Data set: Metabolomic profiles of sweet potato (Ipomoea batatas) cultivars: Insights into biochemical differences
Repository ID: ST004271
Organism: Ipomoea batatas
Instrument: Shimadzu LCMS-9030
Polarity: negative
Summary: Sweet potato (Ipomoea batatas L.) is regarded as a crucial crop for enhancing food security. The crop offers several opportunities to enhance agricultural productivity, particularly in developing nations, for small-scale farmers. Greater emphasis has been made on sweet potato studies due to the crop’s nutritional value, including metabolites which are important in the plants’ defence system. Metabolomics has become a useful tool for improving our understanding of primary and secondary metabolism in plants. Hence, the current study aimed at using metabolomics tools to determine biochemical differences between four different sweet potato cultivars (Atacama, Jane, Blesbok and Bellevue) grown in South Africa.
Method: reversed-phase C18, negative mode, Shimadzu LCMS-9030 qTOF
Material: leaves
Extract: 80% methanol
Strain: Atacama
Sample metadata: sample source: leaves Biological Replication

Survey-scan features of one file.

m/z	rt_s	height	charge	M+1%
475.219	238	1.1e3	-	-
723.158	238	4.5e3	1	44
767.184	238	2.4e3	-	-
337.151	238	1.9e3	-	-
872.181	238	1.5e3	-	-
725.209	238	4.6e3	-	-
507.129	238	3.2e3	1	32
467.159	238	3.2e3	-	-
515.534	238	2.9e3	-	-
864.174	238	2.7e3	-	-
859.233	238	2.1e3	-	-
447.134	238	2.1e3	-	-
883.184	238	1.8e3	-	-
512.100	238	1.7e3	-	-
583.171	238	1.5e3	-	-
369.120	238	1.3e3	-	-
488.128	238	1.2e3	-	-
368.110	238	1.1e3	-	-
193.472	239	4.4e3	-	-
193.395	239	4.2e3	-	-
839.202	239	3.5e3	1	48
529.099	239	3.1e3	1	32
809.177	239	2.2e3	1	53
511.091	239	1.3e3	-	-
193.376	239	5.0e3	-	-
134.036	239	4.8e3	-	-
625.123	239	3.6e3	-	-
977.231	239	3.5e3	1	47
193.666	239	3.0e3	-	-
193.701	239	2.8e3	-	-
193.781	239	2.7e3	-	-
710.179	239	2.7e3	-	-
160.986	239	2.1e3	-	-
597.112	239	1.5e3	-	-
899.209	239	1.5e3	-	-
665.153	239	1.4e3	-	-
768.187	239	1.2e3	-	-
137.024	239	1.1e3	-	-
505.266	239	4.1e3	1	37
553.161	239	3.7e3	-	-
193.717	239	3.1e3	-	-
193.457	239	2.9e3	-	-
512.989	239	2.4e3	-	-
193.650	239	2.3e3	-	-
440.020	239	2.2e3	-	-
193.733	239	2.1e3	-	-
193.846	239	1.6e3	-	-
194.277	239	1.5e3	-	-
194.309	239	1.4e3	-	-
429.144	239	1.3e3	-	-
193.568	239	3.7e3	-	-
465.144	239	3.3e3	-	-
193.683	239	2.9e3	-	-
193.488	239	2.8e3	-	-
221.085	239	2.0e3	-	-
963.214	239	1.9e3	1	53
539.099	239	1.7e3	-	-
726.213	239	1.7e3	-	-
611.169	239	1.5e3	-	-
193.443	240	4.1e3	-	-
193.502	240	3.1e3	-	-
193.519	240	3.0e3	-	-
193.765	240	2.8e3	-	-
193.831	240	2.7e3	-	-
543.114	240	1.7e3	-	-
162.028	240	1.6e3	-	-
132.021	240	1.5e3	-	-
823.159	240	1.4e3	-	-
511.186	240	1.3e3	-	-
354.001	240	1.2e3	-	-
473.110	240	3.5e3	-	-
193.617	240	3.3e3	-	-
559.147	240	2.7e3	1	34
491.122	240	2.6e3	-	-
193.634	240	2.3e3	-	-
193.600	240	2.2e3	-	-
525.107	240	1.9e3	-	-
511.991	240	1.6e3	-	-
194.258	240	1.5e3	-	-
554.164	240	1.2e3	-	-
635.152	240	1.2e3	-	-
193.551	240	3.8e3	-	-
193.411	240	3.8e3	-	-
855.181	240	3.7e3	1	47
193.749	240	1.9e3	-	-
443.144	240	1.3e3	-	-
626.127	240	1.3e3	-	-
851.166	240	1.2e3	-	-
194.615	240	1.1e3	-	-
514.111	240	4.1e3	-	-
367.013	240	2.8e3	-	-
579.137	240	2.6e3	-	-
681.172	240	2.3e3	-	-
715.130	240	1.9e3	-	-
193.799	240	1.9e3	-	-
194.326	240	1.4e3	-	-
521.133	240	1.3e3	-	-
629.196	240	1.3e3	-	-
829.218	240	1.3e3	-	-
859.242	240	1.2e3	-	-
823.215	241	4.0e3	1	45
841.222	241	3.2e3	1	45
160.982	241	2.6e3	-	-
690.151	241	1.5e3	-	-
489.105	241	4.0e3	1	29
588.249	241	1.6e3	-	-
895.113	241	1.2e3	-	-
193.326	241	3.8e3	-	-
411.133	241	2.8e3	-	-
999.277	241	2.2e3	-	-
197.001	241	1.2e3	-	-
674.126	241	1.2e3	-	-
433.189	241	1.2e3	-	-
306.099	241	1.2e3	-	-
497.950	241	1.1e3	-	-
676.147	241	5.0e3	-	-
349.151	241	1.9e3	-	-
901.207	241	1.6e3	-	-
834.626	241	1.5e3	2	86
671.199	241	1.4e3	-	-
479.197	242	2.4e3	-	-
597.097	242	1.4e3	-	-
439.162	242	3.3e3	-	-
857.193	242	2.3e3	-	-
977.202	242	1.7e3	-	-
675.137	242	1.7e3	-	-
967.292	242	4.6e3	1	56
315.051	242	3.0e3	-	-
671.120	242	2.8e3	1	45
239.129	242	2.2e3	-	-
721.143	242	2.1e3	-	-
767.096	242	1.8e3	-	-
872.203	242	1.7e3	-	-
300.028	242	1.7e3	-	-
991.201	242	1.7e3	-	-
229.027	242	1.6e3	-	-
580.141	242	1.2e3	-	-
619.145	242	1.2e3	-	-
271.025	242	1.1e3	-	-
775.124	242	1.1e3	-	-
533.097	242	4.3e3	1	33
495.043	242	3.1e3	-	-
753.106	242	1.9e3	-	-
512.097	242	1.8e3	-	-
871.176	242	1.7e3	1	58
476.074	242	1.5e3	-	-
549.165	242	1.5e3	-	-
627.107	242	1.1e3	-	-
497.023	242	1.1e3	-	-
519.139	243	4.0e3	-	-
134.006	243	3.9e3	-	-
558.065	243	3.5e3	-	-
781.202	243	3.0e3	1	43
611.180	243	2.3e3	-	-
431.136	243	2.1e3	-	-
915.143	243	2.0e3	-	-
951.206	243	1.8e3	-	-
597.127	243	1.5e3	-	-
661.180	243	3.3e3	-	-
576.059	243	2.4e3	2	62
522.265	243	2.2e3	-	-
834.125	243	1.9e3	-	-
601.161	243	1.7e3	-	-
549.131	243	1.3e3	-	-
895.177	243	1.2e3	-	-
841.253	243	4.4e3	1	47
841.132	243	3.8e3	-	-
519.245	243	2.7e3	1	51
495.545	243	1.9e3	-	-
922.148	243	1.6e3	2	71
945.214	243	1.1e3	-	-
757.108	243	1.1e3	-	-
453.166	243	3.3e3	-	-
659.260	243	3.0e3	1	41
132.997	243	2.5e3	-	-
535.105	243	1.4e3	-	-
753.169	243	1.4e3	-	-
493.135	243	1.2e3	-	-
461.073	243	1.2e3	-	-
662.173	243	1.2e3	-	-
952.210	243	1.1e3	-	-
396.134	243	1.1e3	-	-
475.256	244	2.6e3	-	-
567.176	244	1.9e3	-	-
699.137	244	1.9e3	-	-
597.220	244	1.9e3	-	-
559.064	244	1.8e3	-	-
745.261	244	1.7e3	-	-
655.132	244	1.6e3	-	-
369.120	244	1.5e3	-	-
754.110	244	1.3e3	-	-
927.150	244	1.3e3	-	-
842.134	244	2.9e3	1	43
760.616	244	2.9e3	1	55
193.011	244	2.3e3	-	-
584.069	244	2.0e3	2	60
597.388	244	1.6e3	-	-
872.212	244	1.4e3	-	-
609.220	244	1.2e3	-	-
923.148	244	1.2e3	-	-
